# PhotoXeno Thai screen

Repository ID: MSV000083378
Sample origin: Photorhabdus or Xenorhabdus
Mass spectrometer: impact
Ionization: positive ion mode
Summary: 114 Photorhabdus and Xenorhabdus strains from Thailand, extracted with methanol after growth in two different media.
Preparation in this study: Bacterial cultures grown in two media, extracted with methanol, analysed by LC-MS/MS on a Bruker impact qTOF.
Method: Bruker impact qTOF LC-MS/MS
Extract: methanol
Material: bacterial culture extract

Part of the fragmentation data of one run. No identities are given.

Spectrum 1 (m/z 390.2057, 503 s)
110.0593 (3), 114.0890 (3), 133.0309 (19), 136.9734 (12), 138.0911 (3), 149.0235 (5), 152.1062 (3), 159.0801 (6), 178.9451 (4), 214.9873 (3), 223.1809 (3), 254.1534 (3), 255.1580 (3), 258.1861 (13), 259.1884 (3), 296.2000 (6), 297.2082 (3), 300.1608 (5), 302.1535 (3), 343.2834 (3), 344.2047 (16), 348.1631 (11), 348.1966 (3), 354.2379 (3), 369.7573 (6), 370.2577 (3), 388.1943 (5), 390.2091 (100)

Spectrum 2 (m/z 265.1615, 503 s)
97.9668 (14), 98.0708 (15), 102.0287 (16), 107.0489 (42), 109.1006 (23), 111.0429 (28), 111.9838 (16), 115.0537 (16), 117.0667 (16), 121.0747 (14), 123.0453 (13), 125.1047 (14), 130.0801 (13), 131.0822 (18), 142.9724 (20), 160.0844 (17), 161.0466 (14), 165.0095 (18), 170.0755 (16), 181.1225 (100), 182.1261 (43), 191.0833 (77), 192.0913 (77), 192.1226 (15), 203.0865 (13), 218.0829 (16), 220.0874 (21), 261.1752 (18)

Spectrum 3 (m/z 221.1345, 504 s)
102.9074 (8), 102.9295 (7), 104.0434 (8), 113.9633 (8), 119.0464 (6), 119.0840 (12), 120.0800 (7), 121.1047 (7), 122.0308 (10), 122.0913 (9), 123.0803 (9), 134.9576 (10), 145.0560 (7), 149.0204 (35), 150.9487 (8), 152.0695 (7), 155.0375 (9), 157.0100 (9), 162.9734 (7), 165.0699 (13), 183.1411 (7), 189.0652 (7), 190.0816 (8), 191.0844 (100), 192.0921 (40), 195.0788 (11), 202.0815 (10), 204.0937 (18)

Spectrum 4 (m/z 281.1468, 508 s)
105.0318 (5), 115.0529 (9), 142.0409 (6), 190.0767 (8), 191.0855 (55), 192.0931 (100), 193.0971 (16), 202.0776 (12), 203.0846 (29), 204.0938 (14), 205.1008 (13), 219.0811 (8), 220.0883 (96), 221.0921 (12), 235.1102 (5)

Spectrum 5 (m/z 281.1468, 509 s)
105.0327 (4), 115.0532 (8), 128.0624 (4), 142.0408 (5), 155.0597 (5), 165.0722 (4), 167.0712 (4), 178.0766 (5), 190.0773 (9), 191.0854 (58), 192.0929 (96), 193.0971 (10), 202.0775 (16), 203.0853 (31), 204.0928 (16), 205.1011 (9), 219.0806 (7), 220.0882 (100), 221.0912 (18), 231.0816 (5), 235.1120 (9)

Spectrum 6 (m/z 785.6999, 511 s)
99.0792 (16), 102.0658 (9), 117.0901 (10), 124.0793 (17), 131.0692 (6), 133.0854 (47), 144.0751 (10), 146.0934 (14), 155.0982 (9), 157.1221 (14), 166.0899 (10), 168.1071 (7), 177.1120 (27), 188.1038 (8), 190.1197 (4), 199.1252 (7), 210.1159 (5), 221.1392 (10), 232.1296 (7), 243.1505 (5), 254.1434 (5), 257.1558 (4), 259.1693 (100), 260.1725 (20), 265.1653 (6), 309.1905 (5)

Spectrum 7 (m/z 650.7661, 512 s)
99.0794 (11), 102.0664 (37), 115.0738 (6), 117.0901 (16), 124.0797 (46), 131.0698 (6), 133.0854 (97), 144.0767 (13), 146.0933 (36), 155.0988 (22), 157.1224 (11), 166.0899 (14), 168.1068 (20), 175.0959 (7), 177.1122 (48), 188.1039 (15), 190.1189 (8), 199.1246 (20), 212.1342 (7), 221.1386 (24), 232.1296 (6), 243.1522 (10), 254.1428 (7), 259.1692 (100), 260.1723 (18), 265.1645 (13), 648.8708 (10), 649.0369 (8)

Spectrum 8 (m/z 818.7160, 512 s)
99.0807 (5), 102.0662 (12), 115.0741 (6), 117.0904 (9), 124.0798 (15), 133.0851 (46), 144.0765 (7), 146.0933 (12), 155.0998 (5), 157.1222 (6), 166.0897 (8), 168.1069 (6), 175.0972 (4), 177.1118 (20), 188.1031 (5), 221.1392 (7), 259.1694 (100), 260.1722 (17)

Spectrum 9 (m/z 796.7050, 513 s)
99.0792 (9), 102.0667 (19), 115.0741 (5), 117.0900 (10), 124.0799 (17), 133.0853 (35), 144.0764 (12), 146.0933 (8), 155.0991 (4), 157.1214 (6), 166.0909 (12), 168.1070 (5), 177.1119 (20), 188.1039 (6), 210.1157 (6), 221.1387 (5), 257.1537 (4), 259.1692 (100), 260.1725 (17), 278.1436 (8), 407.2237 (6)

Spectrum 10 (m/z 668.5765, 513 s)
99.0794 (9), 102.0666 (33), 113.0587 (5), 115.0749 (4), 117.0901 (10), 124.0798 (34), 133.0852 (65), 134.0883 (4), 144.0763 (15), 146.0930 (16), 155.0984 (8), 157.1215 (6), 166.0902 (13), 168.1069 (7), 177.1124 (29), 188.1030 (7), 210.1156 (5), 221.1377 (6), 257.1530 (5), 259.1692 (100), 260.1728 (17), 278.1434 (23), 407.2234 (5)

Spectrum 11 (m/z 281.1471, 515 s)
105.0328 (5), 115.0530 (4), 142.0414 (6), 155.0599 (5), 190.0780 (7), 191.0847 (56), 192.0934 (91), 193.0970 (15), 202.0773 (25), 203.0850 (31), 204.0908 (8), 205.1015 (10), 219.0805 (8), 220.0890 (100), 221.0907 (17), 222.0959 (6), 231.0815 (7), 235.1114 (11)

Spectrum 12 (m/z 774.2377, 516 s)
99.0795 (6), 102.0666 (17), 113.0584 (5), 115.0742 (5), 117.0898 (9), 124.0802 (17), 133.0851 (45), 144.0762 (10), 146.0926 (11), 155.0985 (4), 166.0898 (8), 177.1118 (15), 188.1030 (8), 221.1405 (5), 259.1694 (100), 260.1731 (15)

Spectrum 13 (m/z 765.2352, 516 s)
99.0792 (8), 102.0664 (17), 117.0899 (11), 124.0801 (16), 131.0696 (6), 133.0852 (49), 134.0891 (4), 144.0761 (12), 146.0930 (14), 155.0986 (7), 157.1225 (10), 166.0901 (10), 168.1067 (6), 175.0967 (5), 177.1120 (29), 188.1035 (13), 190.1193 (7), 199.1246 (6), 210.1163 (8), 221.1383 (17), 232.1297 (5), 243.1518 (6), 257.1538 (6), 259.1693 (100), 260.1725 (21), 265.1633 (8), 276.1573 (5), 309.1898 (5)

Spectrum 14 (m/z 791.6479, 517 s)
99.0796 (9), 102.0658 (14), 113.0590 (4), 117.0903 (11), 124.0797 (17), 131.0680 (5), 133.0852 (53), 144.0757 (12), 146.0929 (17), 155.0993 (5), 157.1219 (12), 166.0899 (12), 168.1063 (9), 177.1118 (32), 188.1033 (15), 199.1262 (5), 210.1159 (9), 212.1319 (4), 221.1373 (19), 232.1292 (5), 254.1425 (7), 259.1691 (100), 260.1719 (20), 265.1651 (9), 287.1739 (5), 309.1910 (6), 353.2169 (4), 407.2239 (6)

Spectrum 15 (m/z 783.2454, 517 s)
99.0793 (7), 102.0663 (16), 117.0898 (13), 124.0796 (22), 131.0698 (5), 133.0851 (45), 144.0764 (16), 146.0929 (12), 155.0987 (6), 157.1210 (6), 166.0896 (7), 168.1073 (5), 177.1126 (24), 188.1036 (4), 199.1240 (4), 210.1169 (6), 221.1370 (5), 235.7923 (6), 259.1693 (100), 260.1736 (18)

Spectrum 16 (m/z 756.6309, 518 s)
99.0792 (7), 102.0668 (22), 115.0747 (5), 117.0903 (12), 124.0800 (21), 133.0853 (55), 134.0885 (5), 144.0772 (7), 146.0928 (18), 155.0988 (12), 157.1221 (10), 166.0906 (9), 168.1059 (11), 177.1117 (35), 188.1032 (12), 190.1186 (7), 199.1244 (7), 210.1167 (9), 221.1382 (14), 232.1299 (6), 243.1503 (6), 259.1693 (100), 260.1728 (16), 265.1647 (12), 309.1887 (5)

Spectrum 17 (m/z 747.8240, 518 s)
99.0799 (8), 102.0662 (27), 113.0586 (6), 117.0898 (9), 124.0799 (30), 131.0692 (7), 133.0849 (69), 144.0760 (17), 146.0934 (18), 155.0975 (8), 157.1198 (8), 166.0891 (10), 168.1080 (8), 177.1125 (37), 188.1029 (7), 190.1202 (5), 210.1151 (4), 221.1380 (10), 254.1414 (5), 259.1694 (100), 260.1714 (27), 265.1449 (4), 719.4960 (5), 741.4775 (5), 743.4862 (8)

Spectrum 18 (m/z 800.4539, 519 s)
99.0795 (11), 102.0658 (12), 117.0908 (11), 124.0795 (20), 133.0851 (55), 144.0762 (11), 146.0926 (11), 155.0969 (11), 157.1222 (16), 161.1169 (4), 166.0901 (8), 168.1063 (8), 175.0959 (5), 175.1321 (5), 177.1114 (27), 188.1046 (7), 190.1210 (6), 199.1263 (10), 210.1160 (5), 221.1381 (14), 232.1305 (8), 243.1501 (6), 254.1438 (4), 259.1691 (100), 260.1712 (20), 265.1648 (5), 276.1526 (6), 309.1926 (4)

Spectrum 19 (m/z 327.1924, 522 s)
97.0640 (19), 97.0991 (16), 105.0670 (31), 118.9826 (26), 122.1015 (17), 130.9721 (16), 133.0309 (19), 135.0840 (15), 137.0408 (19), 152.9495 (23), 152.9895 (20), 169.0016 (18), 175.0336 (16), 179.8966 (16), 190.0722 (18), 197.1465 (17), 203.0834 (16), 220.0882 (39), 240.0578 (18), 242.0588 (18), 259.1674 (22), 273.0547 (16), 281.6980 (18), 283.1172 (21), 283.1476 (22), 290.9362 (17), 312.1765 (36), 327.1965 (100)

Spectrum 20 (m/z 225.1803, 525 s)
95.0479 (13), 95.0842 (33), 97.0276 (14), 97.0634 (11), 99.0429 (100), 105.0689 (9), 107.0482 (5), 107.0845 (16), 109.0636 (10), 109.1004 (16), 111.0431 (79), 111.0794 (7), 112.0472 (5), 113.0589 (42), 121.0644 (5), 121.1002 (8), 123.0796 (20), 125.0588 (20), 125.0954 (5), 126.0653 (6), 127.0746 (12), 135.0808 (4), 137.0953 (10), 139.0749 (24), 151.1113 (4), 209.1531 (46), 210.1565 (7), 223.1687 (15)

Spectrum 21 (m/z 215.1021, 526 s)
95.0481 (6), 103.0534 (27), 104.0600 (4), 105.0434 (7), 105.0689 (100), 106.0725 (9), 107.0481 (56), 109.0640 (7), 115.0533 (7), 119.0485 (8), 123.0432 (10), 128.0615 (7), 129.0687 (4), 135.0434 (18), 137.0591 (29), 141.0700 (5), 151.0542 (5), 152.0620 (24), 165.0701 (32), 166.0760 (12), 167.0857 (9), 176.0620 (7), 177.0695 (10)

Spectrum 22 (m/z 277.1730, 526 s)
105.0338 (10), 105.0697 (6), 109.0688 (4), 115.0541 (8), 142.0393 (4), 155.0578 (9), 190.0755 (10), 191.0861 (43), 192.0931 (76), 193.0969 (16), 202.0791 (20), 203.0861 (24), 204.0913 (17), 205.1018 (17), 219.0780 (7), 220.0883 (100), 221.0924 (16), 235.1105 (13), 277.1768 (35)

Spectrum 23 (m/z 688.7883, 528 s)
99.0789 (20), 102.0671 (16), 117.0894 (27), 124.0798 (62), 133.0857 (100), 146.0924 (34), 155.0980 (71), 166.0909 (21), 168.1071 (46), 177.1125 (85), 190.1208 (21), 221.1174 (28), 221.1397 (21), 243.1505 (20), 255.1367 (45), 259.1683 (98), 260.1734 (23), 265.1630 (19), 280.1797 (18), 666.0306 (18), 673.0777 (16), 685.5599 (20), 685.7907 (51), 685.9946 (34), 686.1944 (51), 686.3951 (27), 686.5934 (32), 688.7928 (28)

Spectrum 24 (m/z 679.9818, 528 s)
99.0797 (13), 102.0660 (27), 117.0904 (22), 124.0801 (27), 133.0847 (100), 134.0873 (15), 146.0925 (32), 155.0979 (17), 157.1201 (15), 168.1092 (16), 175.0955 (11), 177.1127 (52), 178.1153 (11), 188.1028 (13), 199.1253 (27), 221.1395 (36), 255.1384 (28), 259.1697 (52), 260.1716 (14), 418.1965 (11), 676.0508 (11), 676.9757 (10), 677.1041 (11), 677.1820 (28), 677.5867 (17), 678.0440 (16), 678.3839 (18), 679.9885 (19)

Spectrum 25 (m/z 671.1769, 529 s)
99.0811 (14), 102.0663 (32), 117.0895 (16), 124.0795 (34), 133.0851 (100), 146.0918 (19), 155.0988 (21), 157.1212 (11), 168.1069 (21), 177.1122 (42), 199.1251 (28), 221.1376 (36), 243.1479 (10), 255.1358 (12), 259.1686 (32), 265.1663 (15), 303.1334 (10), 413.2681 (11), 629.3578 (12), 658.5333 (13), 658.7087 (13), 668.3726 (24), 668.5235 (14), 668.6696 (28), 668.7175 (20), 668.8044 (24), 668.8883 (14), 669.5246 (10)

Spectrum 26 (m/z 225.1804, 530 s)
95.0479 (15), 95.0843 (37), 97.0274 (16), 97.0637 (13), 99.0430 (100), 100.0460 (5), 105.0691 (8), 107.0483 (9), 107.0848 (19), 109.0633 (9), 109.1002 (17), 111.0432 (90), 111.0791 (9), 112.0470 (7), 113.0587 (44), 119.0845 (5), 121.0642 (9), 121.1002 (7), 123.0799 (19), 125.0593 (21), 126.0656 (5), 127.0747 (12), 135.0797 (5), 137.0959 (12), 139.0750 (21), 209.1533 (67), 210.1575 (7), 223.1694 (17)

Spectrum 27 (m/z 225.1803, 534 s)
95.0480 (9), 95.0844 (21), 97.0271 (10), 97.0636 (15), 99.0429 (24), 105.0687 (6), 107.0482 (7), 107.0847 (19), 109.0639 (6), 109.1002 (10), 111.0431 (100), 111.0797 (5), 112.0466 (7), 113.0587 (37), 121.0639 (7), 121.1009 (6), 123.0795 (7), 125.0591 (18), 125.0955 (4), 127.0745 (10), 137.0956 (6), 139.0751 (8), 183.1380 (9), 209.1534 (91), 210.1569 (16), 223.1693 (19)

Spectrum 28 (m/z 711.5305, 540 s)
99.0792 (7), 100.1110 (13), 102.0665 (14), 117.0903 (7), 124.0797 (17), 133.0853 (31), 144.0768 (6), 146.0934 (9), 166.0905 (6), 177.1125 (14), 199.1804 (62), 200.1836 (7), 213.1956 (9), 227.1754 (100), 228.1787 (14), 241.1908 (20), 259.1690 (20), 259.2012 (22), 340.2598 (47), 341.2619 (9), 354.2757 (13), 372.2858 (8), 437.1929 (18), 453.3432 (16), 467.3591 (9), 485.3702 (8), 580.4425 (8), 711.5353 (50)

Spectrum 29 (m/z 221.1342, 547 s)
95.0479 (7), 95.0844 (15), 97.0272 (7), 97.0637 (15), 105.0693 (7), 107.0482 (6), 107.0846 (18), 109.0637 (6), 109.1002 (7), 111.0431 (94), 111.0792 (5), 113.0589 (34), 121.0637 (7), 121.1000 (5), 123.0797 (5), 125.0589 (18), 125.0961 (4), 127.0750 (5), 139.0748 (9), 149.1321 (4), 183.1375 (7), 209.1535 (100)

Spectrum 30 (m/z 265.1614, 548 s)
95.0819 (10), 96.0527 (11), 103.0515 (10), 106.0720 (10), 112.0461 (10), 117.0696 (23), 118.0705 (10), 119.0840 (12), 129.0683 (10), 130.0760 (16), 131.0863 (12), 132.0874 (19), 133.0876 (12), 138.0318 (10), 142.0704 (11), 178.0794 (11), 191.0861 (33), 192.0939 (23), 193.0968 (20), 202.0788 (10), 203.0789 (11), 213.0897 (13), 218.1243 (13), 219.1278 (30), 220.0901 (17), 245.1429 (19), 261.1761 (100), 262.1812 (11)

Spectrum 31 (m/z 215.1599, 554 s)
95.0485 (24), 97.0270 (12), 98.0583 (25), 103.0529 (21), 105.0434 (18), 105.0691 (100), 106.0715 (12), 107.0489 (27), 107.0719 (12), 110.0583 (12), 111.0434 (12), 111.0796 (11), 115.0530 (29), 117.0703 (21), 119.0476 (17), 124.9791 (11), 127.0739 (11), 128.0610 (16), 131.0830 (15), 135.0434 (13), 137.0581 (25), 151.0524 (12), 153.0647 (13), 155.0844 (16), 159.0807 (11), 165.0719 (36), 191.0858 (63), 192.0933 (20)

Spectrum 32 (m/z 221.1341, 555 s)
95.0482 (4), 95.0840 (15), 97.0272 (10), 97.0641 (14), 105.0689 (7), 107.0846 (21), 109.0638 (6), 109.1003 (6), 111.0434 (94), 111.0798 (7), 113.0589 (34), 121.0639 (10), 121.1014 (5), 123.0797 (5), 125.0590 (17), 127.0744 (8), 135.0799 (6), 137.0953 (5), 139.0745 (7), 183.1376 (13), 209.1536 (100)

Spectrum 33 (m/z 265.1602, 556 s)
103.0522 (16), 105.0306 (6), 105.0700 (12), 107.0480 (59), 109.0273 (10), 110.0604 (9), 111.0431 (9), 115.0534 (15), 117.0709 (9), 121.0284 (8), 123.0434 (9), 128.0610 (9), 129.0686 (6), 135.0430 (76), 137.0592 (9), 152.0613 (16), 153.0694 (8), 165.0692 (21), 166.0765 (11), 167.0850 (30), 177.0696 (18), 183.1412 (6), 191.0862 (12), 192.0920 (9), 193.0961 (7), 195.0779 (14), 213.0906 (100), 214.0958 (11)

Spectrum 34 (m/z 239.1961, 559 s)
95.0480 (6), 95.0843 (21), 97.0275 (6), 97.0636 (18), 105.0688 (7), 107.0482 (4), 107.0846 (18), 109.0639 (7), 109.1003 (12), 111.0431 (100), 111.0797 (4), 112.0473 (6), 113.0588 (43), 121.0641 (9), 121.1005 (10), 123.0796 (5), 125.0592 (19), 127.0746 (9), 135.0799 (5), 137.0959 (5), 139.0749 (7), 197.1536 (5), 223.1691 (82), 224.1728 (12), 237.1848 (18)

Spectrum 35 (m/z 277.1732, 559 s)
105.0327 (4), 105.0687 (5), 111.0425 (7), 115.0522 (7), 117.0677 (8), 129.0689 (9), 155.0616 (5), 155.0859 (8), 159.0823 (7), 190.0790 (8), 191.0851 (68), 192.0931 (79), 193.0950 (9), 197.1519 (7), 202.0785 (28), 203.0858 (23), 204.0939 (11), 205.1037 (10), 217.1203 (5), 219.0801 (10), 220.0883 (100), 221.0910 (10), 231.0786 (5), 235.1146 (7), 243.1380 (4), 273.1844 (24), 274.1887 (15), 277.1765 (25)

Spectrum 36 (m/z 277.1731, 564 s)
115.0530 (6), 117.0679 (4), 127.0531 (5), 129.0688 (6), 136.9291 (4), 189.0683 (5), 190.0770 (7), 191.0863 (56), 192.0932 (100), 193.0970 (7), 197.1535 (24), 202.0766 (23), 203.0860 (28), 204.0933 (14), 205.1011 (12), 219.0801 (12), 220.0878 (92), 221.0916 (13), 235.1125 (6), 273.1842 (19), 274.1889 (10), 277.1762 (6)

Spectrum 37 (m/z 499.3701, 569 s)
239.2004 (27), 240.2038 (6), 259.1693 (27), 260.1709 (7), 261.1825 (100), 262.1860 (15), 279.1914 (12)

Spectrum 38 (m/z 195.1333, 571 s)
95.0474 (34), 95.0852 (23), 97.0742 (6), 98.0393 (7), 98.0601 (15), 99.0435 (17), 103.0531 (7), 106.0668 (8), 107.0488 (43), 109.0781 (7), 109.1002 (16), 111.0426 (100), 121.0416 (10), 121.0641 (16), 123.0430 (25), 124.0500 (13), 124.0855 (6), 125.1155 (10), 131.0866 (11), 141.0991 (6), 150.0914 (19), 151.0312 (9), 151.0920 (8), 154.0759 (14), 164.1083 (13), 169.1291 (8), 172.0731 (7), 191.0865 (13)

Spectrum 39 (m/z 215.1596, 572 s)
95.0471 (27), 98.0583 (32), 99.0615 (12), 109.0948 (18), 115.0537 (27), 116.0550 (18), 118.9539 (12), 120.0846 (17), 125.0439 (12), 126.0765 (12), 131.0851 (24), 132.9645 (13), 135.0901 (19), 135.9265 (13), 137.1304 (13), 138.0714 (11), 154.0864 (26), 155.0853 (22), 156.1560 (17), 157.0901 (15), 158.0961 (13), 174.0918 (15), 190.0776 (29), 191.0854 (100), 194.1192 (19), 196.0947 (23), 211.1454 (24), 211.1696 (29)

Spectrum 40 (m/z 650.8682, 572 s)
99.0796 (13), 102.0666 (65), 111.0715 (7), 113.0588 (7), 115.0748 (5), 117.0903 (22), 119.0846 (5), 124.0799 (65), 131.0700 (11), 133.0852 (100), 134.0892 (6), 144.0765 (17), 146.0934 (32), 155.0983 (20), 157.1216 (5), 166.0901 (15), 168.1064 (9), 177.1124 (35), 188.1043 (8), 190.1197 (6), 199.1252 (5), 210.1151 (4), 221.1387 (9), 232.1275 (6), 239.2005 (50), 240.2038 (13), 265.1673 (4), 648.7086 (5)

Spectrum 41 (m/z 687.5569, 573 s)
99.0798 (16), 102.0666 (42), 115.0743 (9), 117.0901 (36), 124.0798 (42), 131.0692 (10), 133.0851 (100), 134.0891 (7), 144.0768 (14), 146.0935 (33), 155.0985 (22), 157.1228 (12), 166.0909 (10), 168.1065 (20), 175.0962 (7), 177.1123 (63), 188.1032 (11), 190.1198 (14), 199.1255 (23), 210.1167 (9), 221.1383 (26), 232.1309 (7), 239.2004 (48), 240.2034 (7), 243.1507 (16), 265.1647 (14), 685.3911 (8), 685.5966 (9)

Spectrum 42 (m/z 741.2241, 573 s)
99.0796 (17), 102.0665 (31), 115.0749 (14), 117.0903 (42), 124.0798 (26), 133.0853 (100), 144.0761 (16), 146.0931 (38), 155.0983 (27), 166.0901 (17), 168.1064 (23), 175.1328 (8), 177.1124 (69), 188.1036 (12), 190.1198 (15), 199.1250 (15), 210.1162 (10), 221.1387 (28), 232.1281 (11), 239.2006 (77), 240.2035 (18), 243.1519 (9), 254.1431 (9), 261.1826 (31), 262.1849 (12), 265.1639 (12), 309.1914 (9), 738.8246 (10)

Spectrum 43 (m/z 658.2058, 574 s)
99.0788 (12), 102.0665 (77), 111.0725 (5), 113.0588 (5), 115.0755 (7), 117.0901 (21), 122.0623 (5), 124.0798 (64), 131.0690 (9), 133.0852 (100), 134.0873 (5), 144.0761 (21), 146.0936 (40), 155.0977 (20), 157.0862 (6), 157.1235 (5), 166.0910 (7), 168.1078 (14), 177.1124 (41), 188.1018 (9), 190.1192 (8), 199.1254 (11), 210.1161 (8), 221.1381 (13), 232.1297 (5), 239.2000 (57), 240.2036 (9), 265.1604 (5)

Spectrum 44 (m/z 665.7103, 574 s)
99.0798 (9), 101.0940 (5), 102.0662 (66), 111.0719 (5), 115.0746 (6), 117.0898 (27), 124.0802 (60), 131.0691 (11), 133.0854 (100), 144.0760 (12), 146.0925 (29), 155.0984 (12), 166.0919 (5), 168.1074 (13), 177.1117 (31), 188.1023 (12), 190.1199 (7), 199.1267 (7), 210.1177 (6), 221.1400 (12), 232.1287 (4), 239.2004 (59), 240.2034 (10), 663.5496 (4)

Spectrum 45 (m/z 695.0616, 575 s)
99.0787 (8), 102.0664 (56), 115.0746 (6), 117.0902 (19), 124.0802 (50), 131.0699 (11), 133.0855 (100), 134.0887 (5), 144.0765 (16), 146.0927 (28), 155.0990 (12), 166.0901 (15), 168.1078 (10), 177.1122 (34), 188.1038 (12), 190.1187 (5), 199.1243 (4), 221.1397 (6), 227.1719 (8), 232.1286 (7), 239.2006 (74), 240.2035 (17), 242.1731 (4), 254.1423 (6), 265.1666 (5), 285.2422 (6), 692.5706 (5), 692.7307 (5)

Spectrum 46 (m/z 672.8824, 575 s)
99.0793 (6), 102.0664 (35), 117.0901 (30), 124.0800 (41), 131.0703 (6), 133.0851 (100), 134.0892 (6), 144.0762 (10), 146.0933 (27), 155.0990 (18), 166.0902 (13), 168.1068 (24), 175.1314 (14), 177.1124 (50), 188.1028 (14), 190.1212 (14), 199.1259 (18), 210.1177 (10), 221.1382 (27), 239.2001 (42), 240.2047 (11), 243.1493 (12), 254.1421 (7), 265.1641 (14), 309.1901 (9), 437.1931 (12), 438.1982 (5), 670.5562 (6)

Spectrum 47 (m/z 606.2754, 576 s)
102.0663 (7), 124.0796 (5), 133.0852 (8), 155.0099 (13), 173.0203 (4), 234.9769 (10), 291.0031 (6), 309.0143 (7), 311.2581 (100), 312.2611 (17), 606.2789 (8)

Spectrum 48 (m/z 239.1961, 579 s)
95.0480 (5), 95.0844 (24), 97.0273 (8), 97.0636 (15), 105.0688 (6), 107.0846 (17), 109.0638 (6), 109.1002 (9), 111.0431 (100), 112.0471 (5), 113.0588 (42), 121.0640 (7), 121.1004 (9), 123.0796 (5), 125.0590 (17), 127.0747 (9), 137.0955 (6), 139.0748 (7), 197.1535 (8), 223.1690 (94), 224.1724 (13), 237.1847 (19)

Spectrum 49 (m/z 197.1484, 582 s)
95.0172 (13), 95.0472 (99), 95.0843 (97), 97.0279 (31), 98.0580 (49), 99.0391 (17), 100.0742 (30), 107.0489 (61), 109.0628 (28), 110.0956 (14), 111.0428 (100), 112.0495 (13), 113.9978 (15), 116.9748 (21), 119.0827 (13), 121.0999 (40), 124.1130 (31), 128.0612 (16), 128.1339 (14), 128.9557 (14), 135.0422 (31), 137.0724 (17), 137.0955 (13), 148.0825 (13), 154.0742 (50), 157.0875 (19), 164.1070 (32), 185.1120 (15)

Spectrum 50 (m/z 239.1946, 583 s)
95.0479 (5), 95.0844 (24), 97.0272 (8), 97.0637 (15), 105.0689 (6), 107.0845 (18), 109.0639 (7), 109.1002 (10), 111.0431 (100), 112.0471 (7), 113.0588 (42), 121.0640 (7), 121.1005 (9), 123.0798 (5), 125.0590 (18), 127.0747 (9), 137.0955 (5), 139.0748 (7), 197.1534 (9), 223.1691 (98), 224.1727 (14), 237.1849 (19)

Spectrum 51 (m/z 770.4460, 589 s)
99.0792 (13), 102.0665 (51), 113.0582 (9), 115.0735 (13), 117.0899 (30), 124.0796 (48), 131.0696 (4), 133.0854 (100), 144.0760 (25), 146.0939 (24), 155.0981 (15), 166.0897 (16), 168.1071 (14), 175.1329 (8), 177.1126 (38), 188.1029 (14), 191.7675 (6), 210.1158 (11), 212.1349 (4), 221.1169 (5), 221.1379 (16), 232.1292 (4), 235.7951 (4), 239.2008 (93), 240.2046 (15), 279.8236 (4), 311.2589 (16), 452.2755 (8)
